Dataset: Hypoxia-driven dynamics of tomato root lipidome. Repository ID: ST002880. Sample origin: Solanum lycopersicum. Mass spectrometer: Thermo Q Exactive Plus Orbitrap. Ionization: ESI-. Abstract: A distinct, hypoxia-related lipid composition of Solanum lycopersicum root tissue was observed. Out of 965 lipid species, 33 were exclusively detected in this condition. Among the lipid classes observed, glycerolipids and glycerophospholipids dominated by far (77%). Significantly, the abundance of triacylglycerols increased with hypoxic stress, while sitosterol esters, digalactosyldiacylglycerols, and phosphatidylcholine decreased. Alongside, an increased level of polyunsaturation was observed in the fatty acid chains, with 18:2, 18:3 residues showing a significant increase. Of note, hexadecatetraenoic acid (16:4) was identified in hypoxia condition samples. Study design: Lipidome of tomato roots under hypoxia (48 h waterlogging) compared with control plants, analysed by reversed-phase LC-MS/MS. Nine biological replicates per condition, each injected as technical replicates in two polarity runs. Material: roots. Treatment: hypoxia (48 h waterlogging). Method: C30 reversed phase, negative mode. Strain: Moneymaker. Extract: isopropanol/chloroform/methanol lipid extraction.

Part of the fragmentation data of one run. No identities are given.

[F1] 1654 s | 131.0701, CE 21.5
#m/e,rel. int. (%)
71.079,13
71.082,73
85.064,36
87.044,95
99.924,26
113.925,33
131.070,100

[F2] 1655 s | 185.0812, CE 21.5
#m/e,rel. int. (%)
70.063,18
70.067,24
97.065,8
123.080,6
125.096,14
138.889,8
139.888,5
140.899,61
141.091,52
141.904,5
156.894,100
185.081,38

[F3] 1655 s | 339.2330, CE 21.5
#m/e,rel. int. (%)
163.112,4
339.233,100

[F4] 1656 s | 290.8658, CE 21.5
#m/e,rel. int. (%)
96.013,2
112.984,4
121.027,2
164.888,10
258.847,3
258.876,100
290.866,2

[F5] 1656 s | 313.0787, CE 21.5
#m/e,rel. int. (%)
50.039,3
70.067,38
75.007,100
91.021,68
94.940,3
106.006,3
112.984,4
144.008,3
255.233,9
297.047,6

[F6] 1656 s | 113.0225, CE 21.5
#m/e,rel. int. (%)
57.033,1
59.049,2
68.994,100

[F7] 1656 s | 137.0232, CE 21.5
#m/e,rel. int. (%)
57.963,10
93.033,82
93.045,14
108.898,14
133.174,13
137.024,100

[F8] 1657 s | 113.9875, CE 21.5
#m/e,rel. int. (%)
57.033,3
59.049,5
68.994,100
69.998,89
90.956,2
97.930,3
113.988,15

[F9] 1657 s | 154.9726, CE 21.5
#m/e,rel. int. (%)
58.990,11
60.986,26
68.994,17
83.049,1
101.037,1
110.941,1
111.044,2
111.080,3
112.984,100
154.972,3

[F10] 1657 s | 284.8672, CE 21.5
#m/e,rel. int. (%)
68.979,2
70.891,12
99.968,2
112.984,4
158.890,8
252.877,100
256.128,3
284.866,5

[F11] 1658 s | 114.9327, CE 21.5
#m/e,rel. int. (%)
56.017,4
68.994,89
71.049,6
80.064,4
88.908,4
97.930,8
99.924,48
114.933,100

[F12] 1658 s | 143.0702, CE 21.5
#m/e,rel. int. (%)
64.898,37
77.969,37
113.925,100
123.999,46
130.064,34
143.071,61

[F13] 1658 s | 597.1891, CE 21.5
#m/e,rel. int. (%)
72.934,4
100.932,18
112.984,13
115.919,42
153.877,4
158.974,100
222.746,4
455.456,4
456.460,4

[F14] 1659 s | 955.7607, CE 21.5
#m/e,rel. int. (%)
122.081,37
137.879,42
143.039,39
235.861,48
353.342,100
353.670,41
635.861,44
810.376,45
854.965,46

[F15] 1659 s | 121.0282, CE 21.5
#m/e,rel. int. (%)
53.024,2
55.772,2
70.825,8
70.830,4
73.685,2
90.807,2
112.853,2
121.028,100

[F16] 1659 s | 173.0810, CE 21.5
#m/e,rel. int. (%)
59.012,6
78.953,3
100.966,2
111.080,51
112.083,3
112.984,6
127.112,5
129.054,5
129.091,3
129.878,18
156.894,2
173.081,100

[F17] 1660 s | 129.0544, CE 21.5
#m/e,rel. int. (%)
57.033,23
61.987,54
85.028,100
99.924,20
129.054,32

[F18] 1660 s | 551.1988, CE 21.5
#m/e,rel. int. (%)
68.994,10
112.984,100

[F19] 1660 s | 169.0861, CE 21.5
#m/e,rel. int. (%)
70.981,6
70.985,8
71.049,7
83.049,3
97.064,7
123.080,3
125.059,6
125.096,100
126.099,4
134.864,7
149.857,3
169.086,33

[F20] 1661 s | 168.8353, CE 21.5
#m/e,rel. int. (%)
69.033,3
70.933,8
71.049,6
83.048,2
96.862,2
97.064,3
100.966,3
123.080,3
125.059,6
125.096,80
134.864,5
142.969,2
168.835,100

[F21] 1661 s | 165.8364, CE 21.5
#m/e,rel. int. (%)
149.009,9
150.009,6
165.836,100

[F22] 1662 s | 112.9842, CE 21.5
#m/e,rel. int. (%)
59.049,2
68.994,100
112.984,10

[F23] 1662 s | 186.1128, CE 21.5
#m/e,rel. int. (%)
57.974,4
99.924,3
100.932,2
125.096,66
127.888,2
139.888,4
141.904,3
142.897,20
158.892,33
169.085,2
186.113,100

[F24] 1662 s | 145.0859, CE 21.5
#m/e,rel. int. (%)
83.049,22
99.080,11
99.924,6
100.932,41
101.059,20
101.932,5
115.919,100
116.919,13
116.927,4
127.038,3
145.086,17

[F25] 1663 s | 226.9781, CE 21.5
#m/e,rel. int. (%)
68.994,8
112.984,100
115.919,1
158.975,2

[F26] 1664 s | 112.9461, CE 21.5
#m/e,rel. int. (%)
59.049,2
68.994,100

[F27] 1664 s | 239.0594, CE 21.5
#m/e,rel. int. (%)
60.948,3
112.984,5
164.894,4
195.138,48
206.897,4
206.942,12
223.028,100

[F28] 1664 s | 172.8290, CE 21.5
#m/e,rel. int. (%)
59.012,7
70.907,5
70.911,11
111.080,61
112.984,6
124.907,2
128.077,3
128.880,4
129.054,4
129.091,4
129.878,9
155.886,3
172.830,100

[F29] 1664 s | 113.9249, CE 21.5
#m/e,rel. int. (%)
50.025,2
57.033,2
59.049,5
68.994,100
69.998,98
97.930,4
113.925,31

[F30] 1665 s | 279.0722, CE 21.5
#m/e,rel. int. (%)
84.085,26
89.906,24
129.018,100

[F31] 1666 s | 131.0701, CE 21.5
#m/e,rel. int. (%)
85.064,47
87.044,100
96.917,12
99.924,35
113.925,30
131.070,85

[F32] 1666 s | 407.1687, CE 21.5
#m/e,rel. int. (%)
55.946,4
68.994,4
70.889,23
85.012,4
112.984,100
132.128,4
236.898,5

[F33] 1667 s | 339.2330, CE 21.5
#m/e,rel. int. (%)
163.112,3
339.233,100

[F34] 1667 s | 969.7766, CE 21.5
#m/e,rel. int. (%)
125.860,26
136.114,24
367.358,100
420.690,25
422.173,26
435.849,27
632.629,37

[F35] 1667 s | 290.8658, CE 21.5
#m/e,rel. int. (%)
53.952,1
112.142,2
112.984,8
131.024,1
164.888,8
258.876,100
258.904,2
290.866,2

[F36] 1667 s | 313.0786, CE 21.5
#m/e,rel. int. (%)
75.007,49
87.913,2
91.021,100
93.000,2
103.073,2
112.984,3
131.117,2
162.997,2
178.961,2
193.108,2
194.132,2
255.233,6
297.047,5

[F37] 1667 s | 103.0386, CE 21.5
#m/e,rel. int. (%)
57.033,100
59.012,9
59.049,23
95.902,5
103.039,21

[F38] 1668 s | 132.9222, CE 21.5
#m/e,rel. int. (%)
70.905,4
70.909,4
100.932,6
115.919,100
116.920,5
132.922,18

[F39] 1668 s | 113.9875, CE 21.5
#m/e,rel. int. (%)
57.033,3
59.049,4
68.994,99
69.998,100
70.028,2
97.930,3
102.976,2
113.988,16

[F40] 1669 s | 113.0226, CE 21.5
#m/e,rel. int. (%)
59.049,2
68.994,100

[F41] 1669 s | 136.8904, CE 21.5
#m/e,rel. int. (%)
52.936,3
93.033,25
93.044,4
108.898,4
136.890,100

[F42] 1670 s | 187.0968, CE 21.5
#m/e,rel. int. (%)
59.012,3
99.924,4
115.919,3
125.059,2
125.096,48
126.099,4
142.897,9
142.942,2
143.070,2
143.106,2
143.898,13
158.892,14
159.893,18
169.050,1
169.085,3
187.097,100

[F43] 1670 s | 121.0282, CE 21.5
#m/e,rel. int. (%)
58.011,2
94.028,4
121.028,100

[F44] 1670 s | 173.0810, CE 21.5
#m/e,rel. int. (%)
59.012,6
99.924,4
100.967,3
111.080,53
112.083,3
112.984,6
127.112,3
129.054,4
129.091,7
129.878,9
171.192,3
173.081,100

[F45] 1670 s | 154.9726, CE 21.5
#m/e,rel. int. (%)
58.990,10
60.986,23
68.994,17
87.007,2
91.054,1
109.064,1
111.044,1
111.080,5
112.984,100
154.972,2

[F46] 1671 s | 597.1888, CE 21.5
#m/e,rel. int. (%)
75.929,5
100.932,12
112.984,16
115.919,39
129.856,5
158.974,100
193.158,5
201.114,5
393.335,4
418.660,5
419.937,5

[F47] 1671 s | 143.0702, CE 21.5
#m/e,rel. int. (%)
70.621,100
99.043,21
101.635,17
107.531,13
113.925,30
121.608,13
130.708,15

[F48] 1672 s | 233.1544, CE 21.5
#m/e,rel. int. (%)
83.048,2
97.064,1
100.924,1
109.909,1
112.984,3
116.919,1
116.927,1
138.999,5
157.884,1
159.065,2
188.942,7
199.875,1
200.865,1
200.940,2
201.864,2
201.939,3
233.153,100

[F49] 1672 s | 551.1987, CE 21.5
#m/e,rel. int. (%)
68.994,10
112.984,100
539.057,1

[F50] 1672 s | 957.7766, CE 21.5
#m/e,rel. int. (%)
70.886,100
266.913,20
343.025,19
350.177,17
353.342,38
587.845,21

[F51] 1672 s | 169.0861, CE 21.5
#m/e,rel. int. (%)
62.006,2
69.033,2
71.049,10
83.049,3
97.065,8
100.966,3
117.098,2
123.080,6
125.060,7
125.096,100
134.864,5
169.086,34

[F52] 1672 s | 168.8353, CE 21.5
#m/e,rel. int. (%)
70.981,12
70.985,6
71.049,12
94.081,3
97.064,8
113.039,3
125.060,10
125.096,100
134.864,4
168.835,88

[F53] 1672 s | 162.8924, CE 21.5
#m/e,rel. int. (%)
70.045,2
94.967,1
106.901,1
118.991,5
119.049,5
148.914,2
162.893,100

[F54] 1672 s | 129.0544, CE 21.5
#m/e,rel. int. (%)
61.987,35
85.028,100
101.023,32
129.054,29

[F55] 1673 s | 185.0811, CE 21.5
#m/e,rel. int. (%)
69.987,37
113.096,4
123.043,4
123.080,6
125.096,11
138.889,4
140.899,58
141.091,43
149.997,3
156.894,100
176.185,3
185.081,35

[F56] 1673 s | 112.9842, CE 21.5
#m/e,rel. int. (%)
59.049,2
68.994,100
112.984,10

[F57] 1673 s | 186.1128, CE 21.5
#m/e,rel. int. (%)
57.974,3
100.932,2
109.012,2
125.096,59
129.844,2
139.888,2
140.885,2
142.897,22
158.892,40
186.113,100

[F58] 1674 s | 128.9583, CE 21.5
#m/e,rel. int. (%)
85.028,100
101.023,33
126.010,24

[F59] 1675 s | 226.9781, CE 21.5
#m/e,rel. int. (%)
68.994,8
112.984,100

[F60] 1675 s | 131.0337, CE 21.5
#m/e,rel. int. (%)
51.054,12
85.064,33
87.044,100
99.924,21
113.925,43
131.034,32
